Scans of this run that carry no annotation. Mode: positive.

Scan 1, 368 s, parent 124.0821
peak_mz|RA
97.0269|999

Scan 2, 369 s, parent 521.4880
peak_mz|RA
238.9430|213
250.9092|229
263.8981|377
281.8383|286
342.9276|161
349.3688|190
349.9030|265
362.2812|250
395.4816|546
445.8601|177
454.9557|213
494.3140|263
498.4925|999
499.0068|190
501.0786|242
507.5012|736
509.4883|208
510.8716|354

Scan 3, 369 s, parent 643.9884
peak_mz|RA
233.0204|452
284.8969|854
347.2088|538
359.1877|828
414.8471|410
428.8271|623
449.3379|726
459.8190|999
484.7823|564
508.1134|632
535.7758|888
588.9782|290
589.7203|333
604.9756|359
605.8885|589
606.7957|359
624.8012|598
629.8262|290

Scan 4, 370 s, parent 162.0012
peak_mz|RA
84.9675|863
120.9813|479
125.9834|842
135.0915|671
143.9960|999

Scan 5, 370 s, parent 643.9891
peak_mz|RA
267.0498|625
315.8528|487
321.9299|447
339.8827|560
341.8287|674
355.2899|942
380.3828|796
388.2664|503
433.8151|812
458.8888|918
471.7912|649
482.7974|999
484.7024|828
503.8008|926
527.8008|860
531.2574|714
531.3375|471
579.7517|820

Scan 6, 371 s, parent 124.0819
peak_mz|RA
86.9585|633
124.0850|999

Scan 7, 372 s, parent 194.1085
peak_mz|RA
124.0801|181
126.9822|105
133.9633|752
135.0402|771
170.9599|561
176.9792|999

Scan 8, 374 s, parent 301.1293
peak_mz|RA
74.9772|156
160.1376|156
201.0225|606
240.2302|999
253.3014|147
260.1445|909
272.1850|663
276.9268|508
283.1817|671

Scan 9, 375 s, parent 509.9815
peak_mz|RA
95.0070|376
155.9848|162
185.9480|217
266.9613|169
393.9699|199
396.8445|223
397.8005|211
398.8458|292
399.3672|160
419.1201|202
424.8612|169
453.9545|171
454.9285|232
465.0194|238
480.4898|178
483.7788|193
498.5075|283
507.4929|999

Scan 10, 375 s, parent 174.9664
peak_mz|RA
138.9609|999
150.9776|467
172.9658|905
173.1015|495

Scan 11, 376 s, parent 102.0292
peak_mz|RA
84.9600|999
88.0240|330
88.0726|101

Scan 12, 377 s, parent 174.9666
peak_mz|RA
133.9731|999
156.9617|707
162.0434|503

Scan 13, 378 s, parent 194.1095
peak_mz|RA
156.9623|672
158.9726|859
174.9657|747
174.9969|747
176.9863|999
185.9301|168
189.0434|934

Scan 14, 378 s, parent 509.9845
peak_mz|RA
236.9616|322
247.9333|488
287.0871|370
299.1558|362
321.9183|342
374.7752|448
383.2652|480
401.2817|330
404.4928|299
426.8552|555
430.3284|283
453.7892|299
459.3102|319
480.4700|468
483.8085|429
498.4902|999
498.9998|311
507.4840|963

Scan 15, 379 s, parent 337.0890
peak_mz|RA
263.8735|999
267.9702|145
293.7882|382
308.9111|890
316.9333|699
318.3938|926
335.1364|636

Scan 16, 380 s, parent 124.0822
peak_mz|RA
83.0584|236
97.0781|277
124.0856|999

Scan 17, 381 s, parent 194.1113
peak_mz|RA
125.0737|334
157.0721|73
174.9724|999
175.9677|282
182.1336|423
186.0101|129
189.9955|306

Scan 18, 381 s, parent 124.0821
peak_mz|RA
83.0593|135
124.0848|999

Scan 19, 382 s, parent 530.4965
peak_mz|RA
321.9376|140
348.8487|160
387.2565|185
389.8459|331
395.4789|404
412.7896|328
419.8387|73
422.7852|171
429.3429|168
440.8533|135
453.7896|182
462.7785|199
466.0941|196
482.5329|225
493.3365|272
507.5005|999
508.1863|84
513.1603|65

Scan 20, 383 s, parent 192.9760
peak_mz|RA
121.9632|306
156.9617|999
192.9758|177

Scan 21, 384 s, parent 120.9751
peak_mz|RA
84.9586|999
88.0209|403
102.9681|498
103.9794|290
120.9743|205

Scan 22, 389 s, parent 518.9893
peak_mz|RA
205.9999|242
236.1012|236
315.3529|204
326.8711|282
380.3860|245
398.3120|326
407.1044|201
427.8042|262
434.9408|303
438.0346|370
447.8382|271
451.3231|210
472.7977|253
493.8040|204
499.0085|250
507.1985|282
507.4970|999
511.0284|218

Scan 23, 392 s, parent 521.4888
peak_mz|RA
134.0121|228
284.9833|239
306.9523|248
313.3460|232
321.9229|198
358.9799|223
362.9273|149
390.8424|140
392.7518|135
425.1696|180
440.8416|210
446.8474|149
475.4651|138
498.9960|156
501.7184|169
502.8149|187
507.4919|999
509.5052|153

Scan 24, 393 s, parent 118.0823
peak_mz|RA
118.0860|999
118.1206|102

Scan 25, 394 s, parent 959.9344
peak_mz|RA
153.1748|173
189.1261|999
290.8999|538
331.1717|518
340.2546|173
386.0781|173
495.7889|691
680.6957|365
727.1638|576
733.5527|547
745.6837|653
745.7432|643
753.2219|826
847.6328|480
955.3860|240
957.9899|250

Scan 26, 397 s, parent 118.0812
peak_mz|RA
100.0472|999

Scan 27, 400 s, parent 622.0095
peak_mz|RA
133.0820|755
267.9387|503
269.9349|538
324.9352|720
330.3855|734
331.0350|706
350.8588|566
351.9537|587
383.8526|517
414.9755|999
425.8445|587
440.3377|566
491.2723|510
498.7865|566
506.8304|664
540.0010|894
543.1068|741
619.2837|566

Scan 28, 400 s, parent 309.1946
peak_mz|RA
121.0620|706
132.1580|151
214.8937|680
223.1237|563
230.9354|521
244.8768|814
251.1518|941
269.9172|999
275.9560|604
279.0473|151
290.9013|924
307.2083|571

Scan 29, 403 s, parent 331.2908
peak_mz|RA
131.0853|999
158.0078|102
174.1199|62
314.9106|522
318.3223|102
327.8292|102
329.2044|743

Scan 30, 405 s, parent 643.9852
peak_mz|RA
254.9402|674
342.8867|325
375.0205|348
379.8570|439
393.0232|893
416.7577|401
418.8510|832
429.3483|447
438.3558|515
449.8209|991
474.2501|999
488.8877|500
496.2991|454
508.3207|507
512.7533|757
519.7995|439
608.7405|341
610.0046|734

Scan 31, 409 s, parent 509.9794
peak_mz|RA
247.9322|96
265.9151|212
300.8763|107
307.9824|173
337.8654|204
369.3569|127
370.1377|149
372.8944|140
382.8727|198
395.4756|294
452.0020|294
454.8172|143
492.8489|151
495.8851|173
498.4921|503
498.9835|297
507.4982|999
507.8827|129

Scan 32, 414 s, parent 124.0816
peak_mz|RA
117.9340|77
121.1080|21
124.0856|999

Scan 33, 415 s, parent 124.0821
peak_mz|RA
102.9669|100
108.0624|168
124.0858|999

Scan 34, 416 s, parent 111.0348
peak_mz|RA
79.0144|816
88.0194|500
89.0064|999
91.0222|767
97.0099|929
97.9300|556
99.0116|612

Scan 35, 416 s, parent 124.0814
peak_mz|RA
103.5237|999

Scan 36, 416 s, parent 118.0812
peak_mz|RA
118.0879|999

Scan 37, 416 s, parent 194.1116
peak_mz|RA
169.9427|172
174.9698|878
177.9190|999

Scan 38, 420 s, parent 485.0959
peak_mz|RA
196.9117|549
300.8828|415
354.8741|134
355.2527|295
370.8801|289
388.8199|513
405.2569|197
410.8440|753
436.8368|999
438.8764|471
483.2621|457

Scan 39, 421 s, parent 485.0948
peak_mz|RA
206.9431|508
283.8714|90
291.9659|770
308.9026|197
320.3211|811
370.7981|680
403.3107|410
407.3573|999
435.1453|680
440.8027|598
447.0185|295
463.9051|188
466.2203|106
469.9889|491
472.1176|147
483.0160|623

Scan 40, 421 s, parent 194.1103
peak_mz|RA
127.9579|199
135.0417|290
156.9591|318
169.9499|205
169.9826|214
174.9696|999
194.1133|202

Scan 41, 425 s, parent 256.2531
peak_mz|RA
123.1140|999
125.1089|261
167.1411|469
184.8332|565
216.0728|738

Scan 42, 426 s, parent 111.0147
peak_mz|RA
97.0270|983
100.0101|999

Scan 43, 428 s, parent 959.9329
peak_mz|RA
248.9497|715
352.8369|384
376.1952|377
633.1891|377
699.0118|569
709.2140|400
747.1854|415
755.6384|515
762.0046|999
765.2316|500
842.6203|330
865.1049|507
868.0031|507
909.6876|423
912.8909|323
914.0439|676
926.5726|661
957.9940|369

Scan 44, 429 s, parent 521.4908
peak_mz|RA
164.9719|75
182.9100|75
194.0372|75
247.9295|178
249.0701|348
329.9698|423
334.8462|270
361.0052|75
385.0161|323
406.9128|282
420.1221|440
424.9383|133
434.0040|46
442.4917|344
507.4913|999
518.8777|203

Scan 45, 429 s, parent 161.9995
peak_mz|RA
125.9807|999
143.9980|666

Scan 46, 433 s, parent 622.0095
peak_mz|RA
272.9362|496
285.9582|594
289.9554|384
310.0161|726
332.9433|999
354.3274|685
367.9999|377
375.9565|622
379.1031|573
383.3339|699
429.3801|468
436.8323|601
467.2865|454
487.8154|936
523.5264|803
539.7515|656
558.0004|398
620.3442|405

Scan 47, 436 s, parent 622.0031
peak_mz|RA
233.2230|412
245.9377|535
249.9564|824
331.9491|903
349.9683|973
351.9487|763
373.9926|473
408.7212|929
413.7674|683
422.8112|552
435.8409|447
477.9802|999
550.7522|780
579.1807|421
581.3035|517
585.2629|912
605.0030|658
619.6485|683

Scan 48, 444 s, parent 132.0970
peak_mz|RA
86.0962|999
110.0170|175

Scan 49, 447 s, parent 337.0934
peak_mz|RA
265.8901|602
271.1528|692
272.8893|999
302.8661|817
335.2970|738

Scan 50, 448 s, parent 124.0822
peak_mz|RA
124.0365|183
124.0848|999

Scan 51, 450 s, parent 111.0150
peak_mz|RA
91.0266|959
91.9096|360
97.0268|889
106.0175|999

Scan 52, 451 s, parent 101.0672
peak_mz|RA
94.6331|48
101.0690|999

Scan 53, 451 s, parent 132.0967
peak_mz|RA
86.0902|605
91.9655|911
107.0104|780
111.0174|745
112.0145|868
118.9656|999

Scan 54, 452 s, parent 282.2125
peak_mz|RA
80.9452|487
134.0980|668
145.0898|117
210.1230|999
230.9798|156
264.9724|123

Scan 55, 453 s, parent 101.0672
peak_mz|RA
101.0711|999

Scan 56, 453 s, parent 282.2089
peak_mz|RA
153.1586|999
276.9065|782

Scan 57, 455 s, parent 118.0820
peak_mz|RA
118.0835|999

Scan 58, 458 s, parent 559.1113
peak_mz|RA
191.0240|402
321.1257|100
331.3131|201
339.3407|151
339.7386|212
346.7813|424
354.8659|396
374.0927|999
444.8948|312
445.0482|496
484.0969|552
497.8770|318
507.2969|145
514.9827|519
520.7675|234
525.1125|430
539.4791|379
556.4093|290

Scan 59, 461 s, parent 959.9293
peak_mz|RA
301.8434|578
331.1512|463
378.9903|999
455.9342|757
536.6863|578
547.4077|694
564.9102|463
648.7132|642
677.3491|410
680.6490|463
705.7379|421
732.5907|421
734.5754|473
790.5884|799
817.8600|747
882.5875|536
925.5995|442
927.8414|726

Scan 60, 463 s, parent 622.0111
peak_mz|RA
97.0977|414
238.9560|355
288.9472|562
294.0400|407
311.9300|414
329.9744|555
357.0206|488
372.7455|400
391.9691|407
418.7954|466
477.9845|651
524.7229|703
539.9931|422
558.0128|444
558.7536|533
567.7661|999
581.6965|429
616.4586|377

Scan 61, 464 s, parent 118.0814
peak_mz|RA
117.0775|215
118.0857|999
118.1135|47

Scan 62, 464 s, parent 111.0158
peak_mz|RA
82.6220|52
82.9978|319
99.5121|514
100.9558|255
108.5179|999

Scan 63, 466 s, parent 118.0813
peak_mz|RA
118.0847|999
118.1182|160

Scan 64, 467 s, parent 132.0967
peak_mz|RA
86.0959|999
120.0247|522
126.9603|619

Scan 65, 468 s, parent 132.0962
peak_mz|RA
86.0956|999
100.0130|426
109.0274|216
109.0428|137
111.0288|552
115.9600|342
117.9592|857
118.0208|331
120.0237|168
132.0993|736

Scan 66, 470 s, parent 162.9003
peak_mz|RA
162.1019|330
162.9085|999

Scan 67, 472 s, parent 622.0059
peak_mz|RA
106.0391|734
117.0886|848
188.0353|999
199.0960|574
206.1535|893
247.9362|627
267.9467|999
352.9450|345
474.7169|389
476.0010|513
540.0079|566
556.7542|583
557.7454|477
565.6466|380
568.3618|442
586.8508|583
592.5906|795
602.5399|468

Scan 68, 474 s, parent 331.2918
peak_mz|RA
95.0150|699
113.0265|594
162.9029|398
302.8182|511
313.2910|999
314.2928|511
315.2906|173

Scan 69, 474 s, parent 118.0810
peak_mz|RA
118.0832|999
118.1100|96

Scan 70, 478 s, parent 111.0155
peak_mz|RA
74.9375|500
78.9990|876
88.0064|911
97.0102|990
100.0120|999
109.0161|675

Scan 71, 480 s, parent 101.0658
peak_mz|RA
98.0043|999

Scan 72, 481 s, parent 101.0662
peak_mz|RA
98.0075|212
101.0698|999

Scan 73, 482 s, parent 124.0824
peak_mz|RA
108.0527|63
124.0857|999

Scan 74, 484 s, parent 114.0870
peak_mz|RA
95.0611|267
114.0900|999

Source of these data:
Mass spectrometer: maXis
Run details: run type: blank; method: C18 reverse phase, ESI positive, maXis
Project: Shiseido skin samples
Accession: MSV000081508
